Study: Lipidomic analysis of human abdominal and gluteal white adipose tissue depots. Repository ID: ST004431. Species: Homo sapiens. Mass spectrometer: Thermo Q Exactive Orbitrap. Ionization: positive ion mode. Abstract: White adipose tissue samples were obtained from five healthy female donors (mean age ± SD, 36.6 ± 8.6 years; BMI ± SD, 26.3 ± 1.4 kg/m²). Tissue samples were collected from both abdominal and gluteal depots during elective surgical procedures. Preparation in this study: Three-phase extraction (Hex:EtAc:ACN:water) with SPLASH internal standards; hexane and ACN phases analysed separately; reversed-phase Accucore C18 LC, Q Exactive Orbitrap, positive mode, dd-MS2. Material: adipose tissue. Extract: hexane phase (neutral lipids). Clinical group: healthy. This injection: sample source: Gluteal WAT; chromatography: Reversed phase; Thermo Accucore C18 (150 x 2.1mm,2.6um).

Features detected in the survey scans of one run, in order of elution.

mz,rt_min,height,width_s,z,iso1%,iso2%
682.3638,4.01,2.8e5,176,1,44,-
298.3472,4.01,2.0e5,130,1,27,-
462.2435,4.01,5.5e4,13,-,-,-
300.2900,4.06,4.7e5,520,-,-,-
584.4736,4.06,1.5e5,181,1,39,-
400.1818,4.06,1.2e5,282,-,-,-
460.2938,4.06,5.9e4,141,-,-,-
358.3683,4.10,5.4e5,96,-,-,-
546.4010,4.10,1.6e5,21,-,-,-
541.4511,4.10,7.9e4,109,-,-,-
734.0198,4.10,7.6e4,32,-,-,-
672.5263,4.10,6.8e4,109,-,-,-
518.3698,4.15,2.2e5,13,-,-,-
523.3248,4.15,1.4e5,11,-,-,-
628.4998,4.15,1.0e5,163,-,-,-
513.0955,4.15,5.4e4,120,-,-,-
796.7387,4.15,5.4e4,173,-,-,-
755.5321,4.15,5.3e4,24,-,-,-
712.6088,4.15,4.7e4,56,-,-,-
627.5398,4.15,4.5e4,189,-,-,-
430.3898,4.19,1.8e5,35,-,-,-
369.3843,4.19,6.5e4,56,-,-,-
385.1542,4.19,4.6e4,74,-,-,-
392.8348,4.19,4.4e4,19,-,-,-
314.3419,4.19,4.3e4,16,-,-,-
371.1017,4.24,9.1e5,16,1,30,17
537.1504,4.24,3.1e5,16,1,44,-
582.2083,4.24,3.1e5,19,1,54,30
496.4214,4.24,2.8e5,208,1,30,-
355.0701,4.24,1.6e5,16,-,-,-
359.3718,4.24,1.4e5,77,-,-,-
711.5056,4.24,1.2e5,101,2,72,-
336.1290,4.24,5.6e4,133,-,-,-
374.0634,4.24,5.3e4,141,-,-,-
726.6240,4.24,5.1e4,205,-,-,-
370.1287,4.24,5.1e4,27,-,-,-
337.2164,4.24,4.7e4,27,-,-,-
689.9944,4.28,1.2e5,101,-,-,-
466.4111,4.28,7.8e4,48,-,-,-
558.4187,4.28,7.6e4,77,-,-,-
388.3943,4.28,5.6e4,16,-,-,-
636.5570,4.28,4.7e4,19,-,-,-
476.3594,4.28,4.4e4,16,-,-,-
452.3952,4.32,3.6e5,114,1,26,-
645.4665,4.32,2.8e5,98,2,71,-
392.2651,4.32,2.2e5,282,-,-,-
667.4796,4.32,2.1e5,112,2,78,-
491.3749,4.37,2.9e5,109,-,-,-
513.8897,4.37,2.0e5,98,-,-,-
469.8632,4.37,1.2e5,88,-,-,-
733.5192,4.37,7.8e4,90,-,-,-
453.2198,4.37,7.0e4,13,-,-,-
408.3689,4.41,3.9e5,58,1,22,-
623.4534,4.41,3.4e5,93,2,61,-
393.2903,4.41,1.7e5,16,-,-,-
689.4926,4.41,1.6e5,112,-,-,-
773.4877,4.41,7.1e4,37,-,-,-
459.2663,4.46,5.7e5,11,-,-,-
504.3240,4.46,3.3e5,11,-,-,-
363.2931,4.46,2.4e5,112,-,-,-
282.2794,4.46,1.2e5,120,-,-,-
391.3418,4.46,1.1e5,40,-,-,-
563.7384,4.46,1.1e5,40,-,-,-
835.5863,4.46,9.2e4,82,-,-,-
846.7548,4.46,5.6e4,16,-,-,-
601.4403,4.50,3.6e5,90,2,75,-
270.2795,4.50,1.4e5,101,-,-,-
646.4706,4.50,6.4e4,58,-,-,-
833.6393,4.50,6.0e4,35,-,-,-
432.2400,4.50,5.0e4,19,-,-,-
557.4141,4.55,4.5e5,88,2,62,-
364.3424,4.55,4.3e5,13,1,21,-
579.4273,4.55,3.8e5,114,2,67,-
347.3158,4.55,2.4e5,13,-,-,-
533.7187,4.55,1.9e5,75,-,-,-
385.2351,4.55,1.1e5,77,-,-,-
391.8296,4.55,6.5e4,197,-,-,-
425.3667,4.55,4.9e4,21,-,-,-
535.4012,4.59,3.8e5,96,2,63,-
504.7023,4.59,1.3e5,69,-,-,-
385.2752,4.59,6.6e4,80,-,-,-
364.2963,4.59,5.6e4,56,-,-,-
265.2165,4.59,5.1e4,104,-,-,-
474.3067,4.63,1.4e5,96,-,-,-
592.7547,4.63,7.0e4,74,-,-,-
338.3421,4.63,6.4e4,45,-,-,-
513.0951,4.63,5.2e4,21,-,-,-
769.5474,4.68,3.5e5,77,-,-,-
791.5607,4.68,2.1e5,80,-,-,-
788.6099,4.68,1.5e5,99,-,-,-
385.3789,4.68,7.2e4,35,-,-,-
427.3897,4.68,6.8e4,27,-,-,-
545.4616,4.68,6.2e4,85,-,-,-
825.7724,4.68,5.0e4,21,-,-,-
513.3881,4.72,3.5e5,112,1,22,-
303.2897,4.72,3.2e5,13,-,-,-
305.9124,4.72,1.6e5,403,-,-,-
320.3162,4.72,1.5e5,13,-,-,-
325.2717,4.72,1.2e5,13,-,-,-
964.7152,4.72,7.4e4,69,-,-,-
